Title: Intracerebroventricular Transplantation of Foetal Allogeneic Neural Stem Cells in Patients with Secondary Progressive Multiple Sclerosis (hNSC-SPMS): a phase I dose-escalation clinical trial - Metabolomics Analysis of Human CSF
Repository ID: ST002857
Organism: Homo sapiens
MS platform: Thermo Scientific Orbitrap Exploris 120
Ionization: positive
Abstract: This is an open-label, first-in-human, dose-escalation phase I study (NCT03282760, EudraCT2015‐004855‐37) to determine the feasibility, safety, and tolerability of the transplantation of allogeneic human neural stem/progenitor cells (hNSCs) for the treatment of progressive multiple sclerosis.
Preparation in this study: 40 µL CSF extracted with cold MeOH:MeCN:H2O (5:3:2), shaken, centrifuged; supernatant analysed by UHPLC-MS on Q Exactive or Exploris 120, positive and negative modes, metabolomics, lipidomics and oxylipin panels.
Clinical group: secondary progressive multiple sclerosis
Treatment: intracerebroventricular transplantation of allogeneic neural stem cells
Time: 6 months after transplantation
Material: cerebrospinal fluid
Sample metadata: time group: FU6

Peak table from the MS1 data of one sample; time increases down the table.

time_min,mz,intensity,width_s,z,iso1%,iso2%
2.02,631.1925,6.6e4,12,-,-,-
2.02,491.0505,6.5e4,2,-,-,-
2.02,319.1516,5.2e4,4,-,-,-
2.02,80.9479,4.7e4,2,-,-,-
2.02,261.1097,4.2e4,2,-,-,-
2.02,304.2846,5.0e5,2,1,18,-
2.02,145.0760,4.3e5,1,-,-,-
2.02,288.2897,3.1e5,2,1,16,-
2.02,258.2791,1.2e5,1,-,-,-
2.02,365.1934,8.7e4,7,-,-,-
2.02,245.2112,7.5e4,3,-,-,-
2.02,325.1624,7.1e4,2,-,-,-
2.02,112.5196,5.4e4,4,-,-,-
2.02,481.8155,4.3e4,1,-,-,-
2.03,161.0812,3.9e5,1,-,-,-
2.03,434.3058,7.2e4,15,-,-,-
2.03,420.2897,5.7e4,11,-,-,-
2.03,185.1535,5.7e4,2,-,-,-
2.03,383.2407,4.6e4,4,-,-,-
2.03,283.1905,4.6e4,8,-,-,-
2.03,704.5788,4.4e4,10,-,-,-
2.03,130.5217,1.5e5,14,-,-,-
2.03,199.1304,1.3e5,2,-,-,-
2.03,433.2977,8.2e4,4,-,-,-
2.03,385.3332,4.5e4,5,-,-,-
2.04,321.2149,4.3e5,1,-,-,-
2.04,539.1451,2.8e5,8,-,-,-
2.04,99.0139,2.2e5,4,-,-,-
2.04,355.1323,1.6e5,1,-,-,-
2.04,263.1253,1.2e5,2,-,-,-
2.04,433.7714,4.1e4,3,-,-,-
2.04,279.0393,6.2e5,1,-,-,-
2.04,227.2005,2.3e5,2,-,-,-
2.04,267.1930,1.7e5,2,-,-,-
2.04,545.0969,9.4e4,7,-,-,-
2.04,321.1673,7.9e4,3,-,-,-
2.04,339.1415,6.6e4,1,-,-,-
2.05,415.0523,4.7e5,2,1,24,14
2.05,357.0492,2.3e5,2,1,19,-
2.05,237.1457,8.2e4,2,-,-,-
2.05,215.1642,7.6e4,1,-,-,-
2.05,197.1536,5.7e4,8,-,-,-
2.05,359.0286,4.8e4,2,-,-,-
2.05,538.1449,6.8e5,7,-,-,-
2.05,240.2322,3.7e5,1,-,-,-
2.05,540.1415,1.7e5,7,1,35,-
2.05,265.1409,1.4e5,1,-,-,-
2.05,258.2064,1.4e5,1,-,-,-
2.05,447.2930,1.2e5,1,-,-,-
2.05,338.2667,9.9e4,2,-,-,-
2.05,271.1904,7.9e4,2,-,-,-
2.05,179.1430,6.1e4,2,-,-,-
2.06,209.1536,5.6e5,1,-,-,-
2.06,214.1801,5.5e5,2,1,13,-
2.06,243.1591,7.4e4,1,-,-,-
2.06,351.2143,5.9e4,10,-,-,-
2.06,151.1118,5.7e4,3,-,-,-
2.06,423.2359,4.5e4,2,-,-,-
2.06,375.2118,4.9e5,2,-,-,-
2.06,521.1184,3.8e5,8,1,40,25
2.06,339.1778,1.7e5,1,-,-,-
2.06,443.1994,1.6e5,2,-,-,-
2.06,544.1004,1.4e5,8,-,-,-
2.06,90.0084,1.2e5,2,-,-,-
2.06,426.1941,8.7e4,1,-,-,-
2.06,787.6691,6.1e4,12,1,53,-
2.06,421.7714,4.0e4,3,-,-,-
2.07,414.2696,1.1e5,6,-,-,-
2.07,125.0962,7.8e4,1,-,-,-
2.07,251.1614,7.2e4,2,-,-,-
2.07,311.2198,7.0e4,7,-,-,-
2.07,391.3328,7.0e4,4,-,-,-
2.07,433.1705,5.8e4,1,-,-,-
2.07,255.1581,5.8e4,5,-,-,-
2.07,349.1986,5.5e4,9,-,-,-
2.07,355.2776,4.2e4,6,-,-,-
2.07,109.1014,4.2e4,2,-,-,-
2.07,302.3054,4.8e5,1,1,18,-
2.07,213.6004,3.0e5,2,-,-,-
2.07,277.1282,2.7e5,1,-,-,-
2.07,228.2686,1.6e5,2,-,-,-
2.07,318.3003,1.5e5,1,-,-,-
2.07,234.1138,1.1e5,1,-,-,-
2.07,511.1869,1.0e5,1,-,-,-
2.07,277.2163,1.0e5,1,-,-,-
2.07,385.1673,9.8e4,1,-,-,-
2.07,185.1172,9.6e4,2,-,-,-
2.07,496.3400,8.8e4,2,-,-,-
2.07,411.1887,8.7e4,1,-,-,-
2.07,579.1745,6.5e4,1,-,-,-
2.07,393.8319,6.0e4,5,-,-,-
2.07,338.3418,5.8e4,21,-,-,-
2.07,206.5126,5.0e5,1,2,22,-
2.07,451.2305,4.5e5,2,-,-,-
2.07,387.2742,3.5e5,2,1,24,-
2.07,258.2791,3.2e5,1,-,-,-
2.07,779.2308,2.5e5,9,1,40,19
2.07,311.1829,2.1e5,2,-,-,-
2.07,741.1959,1.5e5,16,-,-,-
2.07,235.1304,1.4e5,2,-,-,-
2.07,429.2484,1.1e5,2,-,-,-
2.07,397.3245,8.7e4,14,-,-,-
2.07,327.1415,7.5e4,1,-,-,-
2.07,300.0610,5.8e4,2,-,-,-
2.07,195.1379,5.6e4,7,-,-,-
2.07,341.1572,4.9e4,2,-,-,-
2.07,341.2618,4.1e4,5,-,-,-
2.07,309.1673,4.0e4,2,-,-,-
2.08,391.2844,4.6e5,7,1,26,-
2.08,361.0362,3.4e5,1,-,-,-
2.08,406.3380,1.8e5,6,2,52,-
2.08,340.0531,1.4e5,2,-,-,-
2.08,407.0417,1.3e5,1,-,-,-
2.08,256.2999,1.3e5,1,-,-,-
2.08,341.0512,1.2e5,2,-,-,-
2.08,523.2517,1.1e5,1,-,-,-
2.08,322.0777,1.1e5,2,-,-,-
2.08,218.0205,1.0e5,1,-,-,-
2.08,370.9916,9.2e4,1,-,-,-
2.08,329.3163,9.1e4,1,-,-,-
2.08,281.0511,8.1e4,2,-,-,-
2.08,927.2698,7.1e4,5,-,-,-
2.08,438.9792,6.8e4,1,-,-,-
2.08,316.2846,6.8e4,2,-,-,-
2.08,277.1409,5.5e4,6,-,-,-
2.08,434.8072,5.2e4,7,-,-,-
2.08,112.5197,4.4e4,2,-,-,-
2.08,413.2663,3.9e5,8,-,-,-
2.08,543.1004,3.6e5,8,-,-,-
2.08,407.3461,2.0e5,6,2,57,-
2.08,924.2706,1.8e5,5,-,-,-
2.08,397.3327,1.7e5,5,-,-,-
2.08,199.1693,1.0e5,2,-,-,-
2.08,799.1604,8.5e4,7,-,-,-
2.08,128.1184,8.3e4,2,-,-,-
2.08,336.3262,7.5e4,17,-,-,-
2.08,293.1722,7.4e4,4,-,-,-
2.08,343.2859,6.9e4,3,-,-,-
2.08,357.3012,5.8e4,3,-,-,-
2.08,536.1657,5.3e4,6,-,-,-
2.08,790.6232,4.6e4,9,-,-,-
2.08,649.1246,4.2e4,2,-,-,-
2.08,163.9905,4.1e4,6,-,-,-
2.08,804.2646,4.0e4,8,1,81,-
2.09,633.1506,4.8e5,15,-,-,-
2.09,309.0859,3.0e5,1,-,-,-
2.09,161.0812,2.1e5,2,-,-,-
2.09,561.1281,9.9e4,15,1,38,-
2.09,610.1846,6.0e4,6,-,-,-
2.09,291.1566,4.9e4,7,-,-,-
2.09,149.0233,1.9e5,1,-,-,-
2.09,743.1938,7.4e4,14,-,-,-
2.09,300.2897,7.1e4,1,-,-,-
2.09,214.2529,6.5e4,2,-,-,-
2.09,155.1430,4.9e4,6,-,-,-
2.10,399.2353,1.8e5,1,-,-,-
2.10,393.3301,1.2e5,6,-,-,-
2.10,384.8266,7.9e4,7,-,-,-
2.10,205.0171,7.8e4,10,-,-,-
2.10,385.1834,7.4e4,1,-,-,-
2.10,372.3472,5.5e4,1,-,-,-
2.10,381.2249,5.2e4,4,-,-,-
2.10,400.3380,4.4e4,4,-,-,-
2.10,261.1098,6.6e5,1,1,14,-
2.10,113.0711,3.8e5,1,-,-,-
2.10,270.3156,3.7e5,1,1,18,-
2.10,136.0216,3.6e5,1,-,-,-
2.10,85.0761,2.4e5,2,-,-,-
2.10,124.0871,2.4e5,1,-,-,-
2.10,140.0819,1.8e5,2,-,-,-
2.10,797.1622,1.5e5,6,1,59,-
2.10,99.0555,8.1e4,4,-,-,-
2.10,101.0711,8.0e4,2,-,-,-
2.10,437.2148,7.3e4,2,-,-,-
2.10,249.1460,6.6e4,6,-,-,-
2.10,330.3366,5.1e4,2,-,-,-
2.10,691.1596,4.8e4,3,-,-,-
2.10,265.1771,4.7e4,2,-,-,-
2.10,257.1737,4.7e4,2,-,-,-
2.10,241.2162,4.6e4,5,-,-,-
2.10,163.0756,4.5e4,2,-,-,-
2.11,634.1510,2.7e5,15,1,62,-
2.11,435.2354,2.6e5,1,-,-,-
2.11,272.2220,2.0e5,2,-,-,-
2.11,505.3351,1.0e5,1,-,-,-
2.11,786.1838,5.2e4,9,-,-,-
2.11,500.3797,4.8e4,1,-,-,-
2.11,800.1602,4.8e4,5,-,-,-
2.11,688.1620,2.5e5,4,1,66,-
2.11,398.3407,2.3e5,6,-,-,-
2.11,374.3266,2.2e5,1,-,-,-
2.11,384.3249,1.5e5,7,-,-,-
2.11,80.0495,1.4e5,8,-,-,-
2.11,925.2713,1.2e5,6,-,-,-
2.11,266.1518,8.3e4,1,-,-,-
2.11,155.1067,6.8e4,2,-,-,-
2.11,211.1693,2.6e5,1,-,-,-
2.11,193.1587,2.1e5,1,-,-,-
2.11,175.1481,1.7e5,1,-,-,-
2.11,167.1066,1.0e5,2,-,-,-
